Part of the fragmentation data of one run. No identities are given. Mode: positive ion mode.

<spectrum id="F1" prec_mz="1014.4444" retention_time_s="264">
<peaks>
<ion x="134.0965" intensity="230"/>
<ion x="188.1272" intensity="252"/>
<ion x="215.1169" intensity="212"/>
<ion x="243.1115" intensity="412"/>
<ion x="326.1484" intensity="260"/>
<ion x="404.1979" intensity="816"/>
<ion x="405.1998" intensity="358"/>
<ion x="916.4827" intensity="1000"/>
<ion x="917.4869" intensity="490"/>
<ion x="918.4833" intensity="196"/>
</peaks>
</spectrum>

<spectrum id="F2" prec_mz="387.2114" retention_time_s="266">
<peaks>
<ion x="125.8870" intensity="42"/>
<ion x="138.0910" intensity="33"/>
<ion x="265.1266" intensity="44"/>
<ion x="285.0201" intensity="43"/>
<ion x="357.1217" intensity="28"/>
<ion x="358.7416" intensity="46"/>
<ion x="372.2325" intensity="103"/>
<ion x="387.2137" intensity="1000"/>
</peaks>
</spectrum>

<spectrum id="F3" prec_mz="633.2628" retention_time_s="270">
<peaks>
<ion x="168.1008" intensity="191"/>
<ion x="334.1771" intensity="174"/>
<ion x="436.2491" intensity="168"/>
<ion x="485.2623" intensity="194"/>
<ion x="494.2816" intensity="238"/>
<ion x="621.2729" intensity="639"/>
<ion x="621.7730" intensity="273"/>
<ion x="622.2754" intensity="1000"/>
<ion x="622.7754" intensity="583"/>
<ion x="623.2756" intensity="283"/>
</peaks>
</spectrum>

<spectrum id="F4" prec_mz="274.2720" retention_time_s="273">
<peaks>
<ion x="105.0735" intensity="102"/>
<ion x="118.0165" intensity="82"/>
<ion x="121.1048" intensity="52"/>
<ion x="125.1162" intensity="106"/>
<ion x="161.0996" intensity="70"/>
<ion x="169.9799" intensity="81"/>
<ion x="178.0548" intensity="79"/>
<ion x="195.0831" intensity="74"/>
<ion x="237.1406" intensity="77"/>
<ion x="274.2755" intensity="1000"/>
</peaks>
</spectrum>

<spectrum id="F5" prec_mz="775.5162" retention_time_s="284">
<peaks>
<ion x="100.1121" intensity="388"/>
<ion x="332.1877" intensity="124"/>
<ion x="364.2115" intensity="503"/>
<ion x="365.2202" intensity="152"/>
<ion x="486.2850" intensity="342"/>
<ion x="487.2907" intensity="165"/>
<ion x="549.3523" intensity="130"/>
<ion x="743.4940" intensity="253"/>
<ion x="744.5012" intensity="260"/>
<ion x="775.5255" intensity="1000"/>
</peaks>
</spectrum>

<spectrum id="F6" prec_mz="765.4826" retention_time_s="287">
<peaks>
<ion x="364.2099" intensity="146"/>
<ion x="365.2159" intensity="48"/>
<ion x="383.2162" intensity="51"/>
<ion x="486.2866" intensity="117"/>
<ion x="487.2848" intensity="51"/>
<ion x="573.7852" intensity="48"/>
<ion x="730.4875" intensity="104"/>
<ion x="761.4965" intensity="90"/>
<ion x="762.5036" intensity="48"/>
<ion x="765.4891" intensity="1000"/>
</peaks>
</spectrum>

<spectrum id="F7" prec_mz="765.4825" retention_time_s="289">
<peaks>
<ion x="170.1204" intensity="54"/>
<ion x="256.2772" intensity="57"/>
<ion x="332.1836" intensity="71"/>
<ion x="364.2144" intensity="92"/>
<ion x="365.2076" intensity="39"/>
<ion x="467.4991" intensity="58"/>
<ion x="475.3295" intensity="43"/>
<ion x="729.4709" intensity="47"/>
<ion x="762.5115" intensity="51"/>
<ion x="765.4874" intensity="1000"/>
</peaks>
</spectrum>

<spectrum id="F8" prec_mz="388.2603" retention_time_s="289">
<peaks>
<ion x="100.1118" intensity="412"/>
<ion x="138.0898" intensity="361"/>
<ion x="154.1204" intensity="134"/>
<ion x="170.1173" intensity="1000"/>
<ion x="171.1213" intensity="166"/>
<ion x="227.1760" intensity="458"/>
<ion x="275.2081" intensity="100"/>
<ion x="291.2183" intensity="147"/>
<ion x="372.2487" intensity="377"/>
<ion x="372.7546" intensity="157"/>
</peaks>
</spectrum>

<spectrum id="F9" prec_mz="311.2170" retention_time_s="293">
<peaks>
<ion x="131.9111" intensity="61"/>
<ion x="150.8422" intensity="62"/>
<ion x="164.1017" intensity="60"/>
<ion x="243.1779" intensity="43"/>
<ion x="292.1796" intensity="70"/>
<ion x="293.2074" intensity="121"/>
<ion x="295.2223" intensity="48"/>
<ion x="309.1243" intensity="109"/>
<ion x="309.1738" intensity="78"/>
<ion x="311.2175" intensity="1000"/>
</peaks>
</spectrum>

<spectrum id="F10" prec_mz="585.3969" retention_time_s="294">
<peaks>
<ion x="114.1278" intensity="775"/>
<ion x="115.1288" intensity="74"/>
<ion x="227.2089" intensity="77"/>
<ion x="255.2043" intensity="46"/>
<ion x="368.2133" intensity="50"/>
<ion x="368.2951" intensity="77"/>
<ion x="376.9119" intensity="47"/>
<ion x="547.2913" intensity="47"/>
<ion x="583.2740" intensity="48"/>
<ion x="585.4000" intensity="1000"/>
</peaks>
</spectrum>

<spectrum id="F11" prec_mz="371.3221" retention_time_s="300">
<peaks>
<ion x="111.0804" intensity="107"/>
<ion x="119.0893" intensity="152"/>
<ion x="121.0658" intensity="88"/>
<ion x="154.0123" intensity="89"/>
<ion x="157.1080" intensity="85"/>
<ion x="161.1320" intensity="91"/>
<ion x="167.0499" intensity="92"/>
<ion x="268.2636" intensity="1000"/>
<ion x="269.2659" intensity="113"/>
<ion x="329.1674" intensity="96"/>
</peaks>
</spectrum>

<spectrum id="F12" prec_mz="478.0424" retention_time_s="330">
<peaks>
<ion x="112.0222" intensity="348"/>
<ion x="113.0247" intensity="103"/>
<ion x="118.0426" intensity="94"/>
<ion x="143.0640" intensity="635"/>
<ion x="154.0179" intensity="1000"/>
<ion x="156.0155" intensity="569"/>
<ion x="309.9952" intensity="85"/>
<ion x="335.9876" intensity="164"/>
<ion x="476.0466" intensity="160"/>
<ion x="478.0454" intensity="302"/>
</peaks>
</spectrum>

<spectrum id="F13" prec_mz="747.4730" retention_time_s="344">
<peaks>
<ion x="284.0544" intensity="43"/>
<ion x="343.2207" intensity="42"/>
<ion x="382.2148" intensity="27"/>
<ion x="395.2426" intensity="45"/>
<ion x="413.1052" intensity="28"/>
<ion x="498.3020" intensity="44"/>
<ion x="499.3061" intensity="35"/>
<ion x="715.3244" intensity="42"/>
<ion x="744.4648" intensity="30"/>
<ion x="747.4756" intensity="1000"/>
</peaks>
</spectrum>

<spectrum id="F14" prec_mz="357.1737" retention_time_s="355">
<peaks>
<ion x="131.0877" intensity="414"/>
<ion x="140.0520" intensity="748"/>
<ion x="150.0323" intensity="697"/>
<ion x="152.0536" intensity="414"/>
<ion x="166.0664" intensity="465"/>
<ion x="181.0889" intensity="414"/>
<ion x="219.0912" intensity="606"/>
<ion x="328.1286" intensity="576"/>
<ion x="328.2141" intensity="465"/>
<ion x="355.1320" intensity="1000"/>
</peaks>
</spectrum>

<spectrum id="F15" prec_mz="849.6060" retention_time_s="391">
<peaks>
<ion x="291.1638" intensity="105"/>
<ion x="309.1730" intensity="456"/>
<ion x="310.1735" intensity="129"/>
<ion x="315.1965" intensity="85"/>
<ion x="327.1824" intensity="665"/>
<ion x="328.1948" intensity="134"/>
<ion x="345.1943" intensity="243"/>
<ion x="579.3918" intensity="1000"/>
<ion x="580.3953" intensity="465"/>
<ion x="581.3977" intensity="143"/>
</peaks>
</spectrum>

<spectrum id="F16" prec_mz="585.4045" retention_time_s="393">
<peaks>
<ion x="159.0363" intensity="60"/>
<ion x="293.2105" intensity="115"/>
<ion x="315.1899" intensity="1000"/>
<ion x="316.1924" intensity="211"/>
<ion x="317.2097" intensity="55"/>
<ion x="360.0991" intensity="61"/>
<ion x="565.3827" intensity="55"/>
<ion x="565.4113" intensity="77"/>
<ion x="582.3722" intensity="126"/>
<ion x="583.3632" intensity="83"/>
</peaks>
</spectrum>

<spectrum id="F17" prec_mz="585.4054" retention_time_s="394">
<peaks>
<ion x="153.0215" intensity="67"/>
<ion x="293.2098" intensity="81"/>
<ion x="295.1480" intensity="86"/>
<ion x="315.1907" intensity="1000"/>
<ion x="316.1936" intensity="174"/>
<ion x="317.2019" intensity="106"/>
<ion x="318.2060" intensity="74"/>
<ion x="565.4225" intensity="77"/>
<ion x="582.3664" intensity="86"/>
<ion x="583.3745" intensity="94"/>
</peaks>
</spectrum>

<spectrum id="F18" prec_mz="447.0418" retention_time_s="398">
<peaks>
<ion x="134.0935" intensity="273"/>
<ion x="173.0266" intensity="125"/>
<ion x="186.0308" intensity="50"/>
<ion x="188.0527" intensity="1000"/>
<ion x="189.0554" intensity="54"/>
<ion x="219.0946" intensity="478"/>
<ion x="221.0867" intensity="55"/>
<ion x="427.3111" intensity="66"/>
<ion x="445.3361" intensity="63"/>
<ion x="447.0442" intensity="128"/>
</peaks>
</spectrum>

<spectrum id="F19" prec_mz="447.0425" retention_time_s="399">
<peaks>
<ion x="103.0780" intensity="62"/>
<ion x="134.0954" intensity="280"/>
<ion x="188.0527" intensity="1000"/>
<ion x="189.0532" intensity="116"/>
<ion x="190.0486" intensity="62"/>
<ion x="219.0949" intensity="480"/>
<ion x="220.0974" intensity="76"/>
<ion x="259.9964" intensity="64"/>
<ion x="437.1956" intensity="80"/>
<ion x="447.0454" intensity="89"/>
</peaks>
</spectrum>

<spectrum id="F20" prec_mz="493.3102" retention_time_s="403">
<peaks>
<ion x="126.8774" intensity="93"/>
<ion x="180.9566" intensity="79"/>
<ion x="214.1211" intensity="79"/>
<ion x="243.1231" intensity="67"/>
<ion x="356.6692" intensity="87"/>
<ion x="381.1905" intensity="104"/>
<ion x="401.1695" intensity="118"/>
<ion x="401.2112" intensity="97"/>
<ion x="437.1804" intensity="62"/>
<ion x="493.3150" intensity="1000"/>
</peaks>
</spectrum>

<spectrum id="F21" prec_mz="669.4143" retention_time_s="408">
<peaks>
<ion x="669.4156" intensity="1000"/>
<ion x="669.7822" intensity="22"/>
</peaks>
</spectrum>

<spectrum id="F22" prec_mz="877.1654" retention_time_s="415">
<peaks>
<ion x="355.1486" intensity="62"/>
<ion x="391.1230" intensity="101"/>
<ion x="413.1040" intensity="411"/>
<ion x="414.1110" intensity="80"/>
<ion x="415.1024" intensity="142"/>
<ion x="449.0809" intensity="1000"/>
<ion x="450.0854" intensity="122"/>
<ion x="451.0796" intensity="764"/>
<ion x="452.0818" intensity="149"/>
<ion x="453.0770" intensity="99"/>
</peaks>
</spectrum>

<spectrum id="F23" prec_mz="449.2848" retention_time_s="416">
<peaks>
<ion x="156.0757" intensity="43"/>
<ion x="173.0349" intensity="50"/>
<ion x="188.0557" intensity="28"/>
<ion x="199.0914" intensity="27"/>
<ion x="337.1647" intensity="23"/>
<ion x="391.1301" intensity="20"/>
<ion x="413.1031" intensity="43"/>
<ion x="415.0951" intensity="32"/>
<ion x="446.3809" intensity="26"/>
<ion x="449.2866" intensity="1000"/>
</peaks>
</spectrum>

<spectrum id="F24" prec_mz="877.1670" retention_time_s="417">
<peaks>
<ion x="355.1440" intensity="95"/>
<ion x="391.1227" intensity="62"/>
<ion x="413.1051" intensity="363"/>
<ion x="414.1078" intensity="58"/>
<ion x="415.0993" intensity="198"/>
<ion x="449.0833" intensity="1000"/>
<ion x="450.0861" intensity="327"/>
<ion x="451.0792" intensity="703"/>
<ion x="452.0826" intensity="112"/>
<ion x="453.0790" intensity="144"/>
</peaks>
</spectrum>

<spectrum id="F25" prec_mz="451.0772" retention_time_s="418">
<peaks>
<ion x="134.1008" intensity="39"/>
<ion x="147.0413" intensity="33"/>
<ion x="186.0919" intensity="36"/>
<ion x="337.1613" intensity="54"/>
<ion x="413.1052" intensity="57"/>
<ion x="414.1080" intensity="36"/>
<ion x="415.1020" intensity="44"/>
<ion x="449.0823" intensity="125"/>
<ion x="449.2880" intensity="1000"/>
<ion x="451.0794" intensity="137"/>
</peaks>
</spectrum>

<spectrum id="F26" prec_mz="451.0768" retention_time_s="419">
<peaks>
<ion x="111.8405" intensity="63"/>
<ion x="168.1058" intensity="82"/>
<ion x="188.0542" intensity="122"/>
<ion x="195.1001" intensity="64"/>
<ion x="391.1236" intensity="80"/>
<ion x="413.1052" intensity="69"/>
<ion x="448.2754" intensity="67"/>
<ion x="449.0817" intensity="93"/>
<ion x="449.2865" intensity="1000"/>
<ion x="451.0775" intensity="216"/>
</peaks>
</spectrum>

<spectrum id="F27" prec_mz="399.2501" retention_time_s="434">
<peaks>
<ion x="145.1025" intensity="98"/>
<ion x="187.1447" intensity="119"/>
<ion x="188.1185" intensity="92"/>
<ion x="239.1435" intensity="125"/>
<ion x="259.1312" intensity="99"/>
<ion x="260.1453" intensity="135"/>
<ion x="267.1757" intensity="99"/>
<ion x="301.1366" intensity="155"/>
<ion x="327.1913" intensity="132"/>
<ion x="399.2514" intensity="1000"/>
</peaks>
</spectrum>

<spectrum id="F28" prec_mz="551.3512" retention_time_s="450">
<peaks>
<ion x="134.0969" intensity="51"/>
<ion x="199.0939" intensity="38"/>
<ion x="244.1219" intensity="41"/>
<ion x="329.1815" intensity="52"/>
<ion x="425.2037" intensity="82"/>
<ion x="447.0772" intensity="56"/>
<ion x="466.2482" intensity="73"/>
<ion x="526.9973" intensity="51"/>
<ion x="547.7568" intensity="50"/>
<ion x="551.3548" intensity="1000"/>
</peaks>
</spectrum>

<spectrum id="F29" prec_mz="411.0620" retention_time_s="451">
<peaks>
<ion x="117.0695" intensity="490"/>
<ion x="122.9754" intensity="370"/>
<ion x="153.0464" intensity="854"/>
<ion x="181.0410" intensity="497"/>
<ion x="189.0225" intensity="330"/>
<ion x="191.0200" intensity="363"/>
<ion x="252.9948" intensity="1000"/>
<ion x="254.9922" intensity="910"/>
<ion x="409.0665" intensity="645"/>
<ion x="411.0637" intensity="995"/>
</peaks>
</spectrum>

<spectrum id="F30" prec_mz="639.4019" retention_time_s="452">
<peaks>
<ion x="108.0823" intensity="84"/>
<ion x="233.1489" intensity="53"/>
<ion x="331.2248" intensity="127"/>
<ion x="335.1291" intensity="62"/>
<ion x="414.1817" intensity="82"/>
<ion x="553.3020" intensity="65"/>
<ion x="600.5740" intensity="84"/>
<ion x="601.3931" intensity="81"/>
<ion x="639.4087" intensity="1000"/>
</peaks>
</spectrum>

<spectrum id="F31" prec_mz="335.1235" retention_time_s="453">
<peaks>
<ion x="180.0935" intensity="55"/>
<ion x="260.7890" intensity="61"/>
<ion x="284.1680" intensity="65"/>
<ion x="312.1487" intensity="56"/>
<ion x="333.2088" intensity="43"/>
<ion x="335.1246" intensity="1000"/>
</peaks>
</spectrum>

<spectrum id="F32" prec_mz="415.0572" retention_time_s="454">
<peaks>
<ion x="140.0537" intensity="217"/>
<ion x="153.0443" intensity="224"/>
<ion x="155.0439" intensity="266"/>
<ion x="183.0408" intensity="231"/>
<ion x="256.0005" intensity="255"/>
<ion x="256.9897" intensity="1000"/>
<ion x="257.9922" intensity="240"/>
<ion x="412.0663" intensity="310"/>
<ion x="413.0604" intensity="928"/>
<ion x="415.0599" intensity="265"/>
</peaks>
</spectrum>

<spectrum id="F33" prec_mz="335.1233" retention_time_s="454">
<peaks>
<ion x="284.1749" intensity="88"/>
<ion x="286.7421" intensity="78"/>
<ion x="295.1619" intensity="71"/>
<ion x="333.1616" intensity="69"/>
<ion x="333.2202" intensity="122"/>
<ion x="335.1251" intensity="1000"/>
</peaks>
</spectrum>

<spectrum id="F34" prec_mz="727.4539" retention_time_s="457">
<peaks>
<ion x="264.1536" intensity="54"/>
<ion x="367.2218" intensity="78"/>
<ion x="375.2394" intensity="61"/>
<ion x="463.2572" intensity="62"/>
<ion x="485.0489" intensity="57"/>
<ion x="497.3170" intensity="79"/>
<ion x="669.3459" intensity="61"/>
<ion x="727.4595" intensity="1000"/>
</peaks>
</spectrum>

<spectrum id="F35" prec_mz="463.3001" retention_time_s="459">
<peaks>
<ion x="134.0961" intensity="402"/>
<ion x="143.0254" intensity="184"/>
<ion x="179.0011" intensity="179"/>
<ion x="180.9992" intensity="242"/>
<ion x="188.0518" intensity="164"/>
<ion x="219.0959" intensity="514"/>
<ion x="220.0983" intensity="208"/>
<ion x="242.9736" intensity="269"/>
<ion x="244.9699" intensity="277"/>
<ion x="463.3023" intensity="1000"/>
</peaks>
</spectrum>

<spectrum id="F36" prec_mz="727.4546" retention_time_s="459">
<peaks>
<ion x="375.2526" intensity="77"/>
<ion x="723.4955" intensity="72"/>
<ion x="725.4472" intensity="45"/>
<ion x="727.4583" intensity="1000"/>
</peaks>
</spectrum>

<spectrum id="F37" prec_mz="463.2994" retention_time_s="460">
<peaks>
<ion x="134.0958" intensity="415"/>
<ion x="135.0995" intensity="135"/>
<ion x="179.0033" intensity="192"/>
<ion x="180.9991" intensity="232"/>
<ion x="188.0509" intensity="148"/>
<ion x="206.9953" intensity="196"/>
<ion x="219.0951" intensity="799"/>
<ion x="242.9721" intensity="234"/>
<ion x="244.9713" intensity="317"/>
<ion x="463.3014" intensity="1000"/>
</peaks>
</spectrum>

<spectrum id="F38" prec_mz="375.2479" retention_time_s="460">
<peaks>
<ion x="160.9878" intensity="26"/>
<ion x="240.1487" intensity="41"/>
<ion x="252.0695" intensity="40"/>
<ion x="300.0475" intensity="45"/>
<ion x="342.2179" intensity="26"/>
<ion x="343.0327" intensity="49"/>
<ion x="373.3421" intensity="26"/>
<ion x="375.2505" intensity="1000"/>
</peaks>
</spectrum>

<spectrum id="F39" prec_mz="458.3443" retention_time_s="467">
<peaks>
<ion x="134.0964" intensity="510"/>
<ion x="143.0255" intensity="212"/>
<ion x="171.0207" intensity="227"/>
<ion x="179.0020" intensity="450"/>
<ion x="188.0514" intensity="156"/>
<ion x="206.9939" intensity="386"/>
<ion x="219.0951" intensity="1000"/>
<ion x="220.0948" intensity="166"/>
<ion x="242.9729" intensity="729"/>
<ion x="315.1834" intensity="200"/>
</peaks>
</spectrum>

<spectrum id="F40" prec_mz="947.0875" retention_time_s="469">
<peaks>
<ion x="447.0659" intensity="499"/>
<ion x="448.0656" intensity="221"/>
<ion x="449.0640" intensity="600"/>
<ion x="450.0660" intensity="108"/>
<ion x="483.0427" intensity="804"/>
<ion x="484.0453" intensity="105"/>
<ion x="485.0422" intensity="1000"/>
<ion x="486.0424" intensity="291"/>
<ion x="487.0354" intensity="295"/>
<ion x="489.0327" intensity="139"/>
</peaks>
</spectrum>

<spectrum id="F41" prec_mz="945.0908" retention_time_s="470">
<peaks>
<ion x="447.0672" intensity="926"/>
<ion x="448.0684" intensity="189"/>
<ion x="449.0656" intensity="428"/>
<ion x="450.0654" intensity="119"/>
<ion x="451.0605" intensity="83"/>
<ion x="483.0439" intensity="1000"/>
<ion x="484.0439" intensity="177"/>
<ion x="485.0415" intensity="683"/>
<ion x="486.0421" intensity="162"/>
<ion x="487.0386" intensity="258"/>
</peaks>
</spectrum>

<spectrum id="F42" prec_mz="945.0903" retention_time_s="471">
<peaks>
<ion x="447.0674" intensity="948"/>
<ion x="448.0674" intensity="235"/>
<ion x="449.0640" intensity="370"/>
<ion x="450.0641" intensity="151"/>
<ion x="451.0554" intensity="251"/>
<ion x="483.0443" intensity="667"/>
<ion x="484.0435" intensity="320"/>
<ion x="485.0393" intensity="1000"/>
<ion x="486.0415" intensity="145"/>
<ion x="487.0424" intensity="256"/>
</peaks>
</spectrum>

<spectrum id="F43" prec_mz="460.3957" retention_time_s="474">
<peaks>
<ion x="134.0950" intensity="282"/>
<ion x="143.0260" intensity="352"/>
<ion x="180.9981" intensity="181"/>
<ion x="219.0950" intensity="403"/>
<ion x="242.9750" intensity="323"/>
<ion x="244.9707" intensity="181"/>
<ion x="292.2365" intensity="161"/>
<ion x="315.1796" intensity="236"/>
<ion x="441.3204" intensity="198"/>
<ion x="460.3994" intensity="1000"/>
</peaks>
</spectrum>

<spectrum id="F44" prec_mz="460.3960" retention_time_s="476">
<peaks>
<ion x="143.0296" intensity="129"/>
<ion x="161.1331" intensity="116"/>
<ion x="179.0006" intensity="115"/>
<ion x="206.9934" intensity="150"/>
<ion x="242.9697" intensity="145"/>
<ion x="315.1785" intensity="145"/>
<ion x="337.1595" intensity="155"/>
<ion x="377.1965" intensity="145"/>
<ion x="441.3233" intensity="147"/>
<ion x="460.3991" intensity="1000"/>
</peaks>
</spectrum>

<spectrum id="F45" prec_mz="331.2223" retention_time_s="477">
<peaks>
<ion x="79.9651" intensity="56"/>
<ion x="231.8964" intensity="58"/>
<ion x="283.1601" intensity="66"/>
<ion x="305.2096" intensity="54"/>
<ion x="329.2432" intensity="68"/>
<ion x="331.2232" intensity="1000"/>
</peaks>
</spectrum>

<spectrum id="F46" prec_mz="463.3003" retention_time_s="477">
<peaks>
<ion x="134.0905" intensity="112"/>
<ion x="219.0958" intensity="88"/>
<ion x="220.0994" intensity="51"/>
<ion x="301.1776" intensity="64"/>
<ion x="312.7537" intensity="46"/>
<ion x="337.1622" intensity="48"/>
<ion x="412.2805" intensity="54"/>
<ion x="460.3989" intensity="250"/>
<ion x="461.3994" intensity="82"/>
<ion x="463.3027" intensity="1000"/>
</peaks>
</spectrum>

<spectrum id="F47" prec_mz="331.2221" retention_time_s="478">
<peaks>
<ion x="128.0408" intensity="51"/>
<ion x="137.0751" intensity="58"/>
<ion x="240.2651" intensity="39"/>
<ion x="283.1595" intensity="76"/>
<ion x="293.1718" intensity="36"/>
<ion x="328.7165" intensity="52"/>
<ion x="329.1463" intensity="40"/>
<ion x="331.2234" intensity="1000"/>
</peaks>
</spectrum>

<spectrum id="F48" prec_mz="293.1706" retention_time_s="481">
<peaks>
<ion x="181.0473" intensity="103"/>
<ion x="190.1262" intensity="46"/>
<ion x="195.0944" intensity="65"/>
<ion x="216.1019" intensity="46"/>
<ion x="229.1641" intensity="28"/>
<ion x="291.1143" intensity="37"/>
<ion x="291.1732" intensity="43"/>
<ion x="293.1717" intensity="1000"/>
</peaks>
</spectrum>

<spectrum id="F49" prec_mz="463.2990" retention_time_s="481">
<peaks>
<ion x="143.0224" intensity="85"/>
<ion x="195.1166" intensity="89"/>
<ion x="242.9745" intensity="62"/>
<ion x="312.1419" intensity="86"/>
<ion x="418.2678" intensity="80"/>
<ion x="421.1229" intensity="64"/>
<ion x="427.3488" intensity="62"/>
<ion x="460.3955" intensity="121"/>
<ion x="461.4035" intensity="157"/>
<ion x="463.3050" intensity="1000"/>
</peaks>
</spectrum>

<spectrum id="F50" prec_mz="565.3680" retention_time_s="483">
<peaks>
<ion x="293.1727" intensity="1000"/>
<ion x="294.1774" intensity="104"/>
<ion x="297.2250" intensity="43"/>
<ion x="297.2469" intensity="63"/>
<ion x="389.3300" intensity="55"/>
<ion x="415.2554" intensity="62"/>
<ion x="421.2448" intensity="43"/>
<ion x="448.2349" intensity="56"/>
<ion x="562.3527" intensity="57"/>
<ion x="565.3723" intensity="189"/>
</peaks>
</spectrum>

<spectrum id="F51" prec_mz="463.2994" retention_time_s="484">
<peaks>
<ion x="107.0511" intensity="82"/>
<ion x="135.0199" intensity="74"/>
<ion x="145.0311" intensity="68"/>
<ion x="182.9959" intensity="84"/>
<ion x="186.0904" intensity="84"/>
<ion x="208.9955" intensity="101"/>
<ion x="242.1038" intensity="67"/>
<ion x="244.9716" intensity="86"/>
<ion x="315.1077" intensity="68"/>
<ion x="463.3025" intensity="1000"/>
</peaks>
</spectrum>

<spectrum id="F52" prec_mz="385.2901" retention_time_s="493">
<peaks>
<ion x="105.0682" intensity="60"/>
<ion x="109.1052" intensity="62"/>
<ion x="181.0661" intensity="66"/>
<ion x="227.0964" intensity="64"/>
<ion x="269.1670" intensity="65"/>
<ion x="383.2643" intensity="42"/>
<ion x="385.2919" intensity="1000"/>
</peaks>
</spectrum>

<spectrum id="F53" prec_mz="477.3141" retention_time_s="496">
<peaks>
<ion x="107.0851" intensity="132"/>
<ion x="147.1168" intensity="143"/>
<ion x="255.1775" intensity="131"/>
<ion x="315.1931" intensity="208"/>
<ion x="315.2419" intensity="120"/>
<ion x="347.2219" intensity="1000"/>
<ion x="348.2273" intensity="301"/>
<ion x="475.3096" intensity="112"/>
<ion x="475.4212" intensity="130"/>
<ion x="477.3174" intensity="353"/>
</peaks>
</spectrum>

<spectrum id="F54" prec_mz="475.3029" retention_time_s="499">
<peaks>
<ion x="105.0705" intensity="63"/>
<ion x="147.1147" intensity="98"/>
<ion x="161.1307" intensity="78"/>
<ion x="169.0820" intensity="52"/>
<ion x="170.0629" intensity="53"/>
<ion x="205.0851" intensity="56"/>
<ion x="223.1306" intensity="68"/>
<ion x="315.1964" intensity="247"/>
<ion x="347.2210" intensity="1000"/>
<ion x="348.2233" intensity="175"/>
</peaks>
</spectrum>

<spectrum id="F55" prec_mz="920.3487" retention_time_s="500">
<peaks>
<ion x="453.9520" intensity="174"/>
<ion x="566.9584" intensity="188"/>
<ion x="731.3586" intensity="196"/>
<ion x="920.3452" intensity="1000"/>
</peaks>
</spectrum>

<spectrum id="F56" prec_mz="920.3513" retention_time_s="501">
<peaks>
<ion x="247.0423" intensity="450"/>
<ion x="490.2938" intensity="442"/>
<ion x="495.3689" intensity="357"/>
<ion x="677.9555" intensity="380"/>
<ion x="789.9932" intensity="589"/>
<ion x="892.3905" intensity="488"/>
<ion x="920.3537" intensity="1000"/>
</peaks>
</spectrum>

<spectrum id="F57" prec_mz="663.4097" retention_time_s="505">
<peaks>
<ion x="291.1635" intensity="377"/>
<ion x="309.1748" intensity="1000"/>
<ion x="310.1779" intensity="112"/>
<ion x="327.1848" intensity="148"/>
<ion x="335.2177" intensity="399"/>
<ion x="336.2255" intensity="148"/>
<ion x="349.1778" intensity="187"/>
<ion x="351.1902" intensity="254"/>
<ion x="603.3896" intensity="125"/>
<ion x="663.4135" intensity="677"/>
</peaks>
</spectrum>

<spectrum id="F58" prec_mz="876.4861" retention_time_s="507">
<peaks>
<ion x="412.1628" intensity="43"/>
<ion x="444.1962" intensity="31"/>
<ion x="484.1790" intensity="17"/>
<ion x="538.2570" intensity="17"/>
<ion x="593.2775" intensity="165"/>
<ion x="594.2783" intensity="69"/>
<ion x="595.2761" intensity="16"/>
<ion x="722.3535" intensity="144"/>
<ion x="723.3597" intensity="51"/>
<ion x="876.4906" intensity="1000"/>
</peaks>
</spectrum>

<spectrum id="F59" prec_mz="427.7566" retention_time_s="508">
<peaks>
<ion x="100.1118" intensity="273"/>
<ion x="121.0651" intensity="93"/>
<ion x="130.0869" intensity="161"/>
<ion x="182.0629" intensity="286"/>
<ion x="257.1837" intensity="195"/>
<ion x="331.1468" intensity="200"/>
<ion x="371.2296" intensity="102"/>
<ion x="411.3228" intensity="231"/>
<ion x="412.3271" intensity="88"/>
<ion x="427.7588" intensity="1000"/>
</peaks>
</spectrum>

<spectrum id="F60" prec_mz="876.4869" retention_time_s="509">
<peaks>
<ion x="412.1660" intensity="36"/>
<ion x="444.1967" intensity="20"/>
<ion x="466.1728" intensity="18"/>
<ion x="593.2795" intensity="123"/>
<ion x="594.2760" intensity="42"/>
<ion x="595.2719" intensity="27"/>
<ion x="722.3535" intensity="126"/>
<ion x="723.3511" intensity="84"/>
<ion x="724.3686" intensity="25"/>
<ion x="876.4929" intensity="1000"/>
</peaks>
</spectrum>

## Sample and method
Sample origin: Cyanobacteria
Mass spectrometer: maXis
Preparation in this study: Crude extracts of field-collected cyanobacteria analysed by LC-MS/MS on a Bruker maXis instrument.
Study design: A crude extract library of field-collected marine cyanobacteria from Panama and the Red Sea, profiled by LC-MS/MS for natural product discovery. Each run is a different field collection, with no designed comparison between groups.
Method: maXis LC-MS/MS
Material: field-collected marine cyanobacteria crude extract
Project: Marine Cyanobacteria of Panamanian and Red Sea Origin
Keywords: cyanobacteria
MassIVE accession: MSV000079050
